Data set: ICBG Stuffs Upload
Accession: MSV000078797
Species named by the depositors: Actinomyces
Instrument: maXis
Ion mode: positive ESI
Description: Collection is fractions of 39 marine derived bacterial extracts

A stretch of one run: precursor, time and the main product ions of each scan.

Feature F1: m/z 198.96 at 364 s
51.81	25
81.64	30
87.25	44
89.87	11
114.95	34
115.97	20
116.62	18
116.97	32
120.95	100
122.95	28
126.11	8
134.15	30
134.94	26
138.95	94
139.95	28
140.96	76
141.12	13
141.98	28
152.95	30
156.96	58
157.35	26
158.98	43
163.88	35
168.92	29
168.96	38
171.98	51
172.99	38
174.94	30
174.97	55
175.25	16
176.98	27
177.02	34
178.99	23
184.12	30
194.91	30
198.90	23

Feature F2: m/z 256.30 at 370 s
46.98	21
60.10	16
62.15	27
87.84	29
91.05	23
97.59	34
113.62	13
113.89	17
132.91	32
133.00	19
155.92	21
174.98	24
176.89	31
185.93	17
189.08	33
190.43	30
198.57	20
198.94	29
199.32	14
200.84	13
201.48	9
211.03	44
216.91	6
230.94	26
235.07	26
236.95	18
248.95	28
252.94	18
253.23	9
253.44	12
253.55	18
253.73	7
256.29	100
256.35	30

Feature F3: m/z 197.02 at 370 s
45.60	30
47.13	28
75.85	28
92.95	30
120.01	42
120.94	37
120.96	33
137.10	32
137.98	38
138.97	79
139.95	32
150.95	24
156.79	23
156.96	42
156.98	42
164.06	42
169.55	23
174.98	100
175.96	49
195.00	45

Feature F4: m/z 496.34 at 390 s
86.10	18
87.48	16
93.83	13
104.11	31
111.00	13
114.00	15
125.00	32
139.09	16
161.14	16
165.57	21
167.12	16
184.07	100
184.10	27
185.08	10
186.08	16
222.98	14
267.16	11
283.27	17
331.00	10
331.18	12
331.94	13
339.18	12
360.86	12
363.25	12
381.34	12
383.95	12
400.14	17
408.85	13
419.13	15
422.15	11
431.17	11
462.86	16
465.81	16
478.32	14
479.10	14
496.34	14

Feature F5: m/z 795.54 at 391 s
104.11	23
326.36	11
327.20	8
422.43	13
449.16	36
480.84	22
493.38	24
495.78	28
599.69	12
616.76	11
646.29	14
648.77	14
652.74	9
654.38	19
658.73	16
660.08	11
660.74	16
707.43	9
786.44	6
788.05	9
793.48	14
795.54	100
795.63	20

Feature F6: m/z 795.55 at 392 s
138.70	16
198.12	12
200.07	17
275.16	13
290.18	13
343.22	10
356.21	11
504.78	12
522.76	10
522.82	18
524.80	13
539.49	6
545.41	14
588.96	9
590.78	10
591.76	26
612.89	10
618.73	12
618.78	10
648.70	13
703.74	9
708.70	10
729.00	13
742.63	8
770.63	16
795.53	100
795.66	16
795.89	10

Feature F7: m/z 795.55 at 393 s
92.71	16
155.07	25
271.00	22
275.25	25
295.13	21
303.14	28
318.21	24
406.88	27
458.91	20
518.27	20
534.74	27
558.78	23
606.77	18
615.78	30
644.77	22
646.65	19
651.88	14
654.73	24
667.66	25
675.38	21
701.98	7
706.04	22
791.68	22
793.54	20
795.55	100

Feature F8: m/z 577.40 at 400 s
124.17	24
173.08	38
200.83	32
220.94	24
227.72	56
279.13	50
308.92	24
352.30	24
354.78	27
355.11	38
356.83	28
372.01	38
390.02	8
394.88	28
395.18	28
447.79	20
476.28	20
476.77	26
502.84	29
516.30	26
533.47	30
542.07	38
558.26	29
577.31	37
577.40	100
577.53	23

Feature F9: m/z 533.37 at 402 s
115.07	31
217.11	38
235.08	26
263.11	48
264.97	26
283.12	55
284.33	11
288.13	29
289.21	33
295.10	7
370.86	25
382.73	51
382.85	28
430.30	33
452.72	33
460.92	31
471.19	39
529.32	23
531.32	28
531.42	35
533.37	100

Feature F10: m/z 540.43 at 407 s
86.86	20
95.08	24
102.09	26
114.88	18
123.12	21
167.93	19
195.97	17
244.57	23
244.96	18
245.88	18
265.65	28
270.99	22
283.26	100
283.30	21
287.26	18
289.15	18
295.27	21
299.92	19
300.27	18
329.21	18
333.14	19
333.23	18
340.32	63
341.32	67
343.02	18
348.46	22
368.34	21
368.98	20
395.48	19
398.88	22
402.02	19
413.95	18
442.48	23
451.49	20
515.37	20
540.42	27

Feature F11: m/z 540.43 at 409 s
66.73	19
102.10	17
103.08	17
123.11	16
128.10	13
191.70	16
201.37	18
210.06	20
214.89	25
283.27	29
284.29	22
288.90	13
300.89	17
305.11	22
312.47	19
315.18	21
320.89	21
336.25	13
340.32	100
341.24	14
341.33	15
342.33	26
343.13	21
360.88	15
366.34	14
395.49	23
397.50	17
402.82	13
423.19	25
436.84	20
442.48	21
494.44	13
508.61	14
537.34	14
538.33	20
538.42	18

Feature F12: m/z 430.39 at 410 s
72.93	32
95.09	32
142.96	40
146.61	40
154.93	27
194.04	20
222.47	27
226.96	34
235.12	27
249.18	10
263.12	33
286.03	11
305.11	15
308.41	20
311.29	100
312.31	31
312.54	10
313.30	25
317.19	36
320.24	36
320.90	28
323.11	21
329.23	13
341.19	30
341.23	20
362.15	47
369.13	17
370.18	16
405.16	34
408.23	27
417.33	9
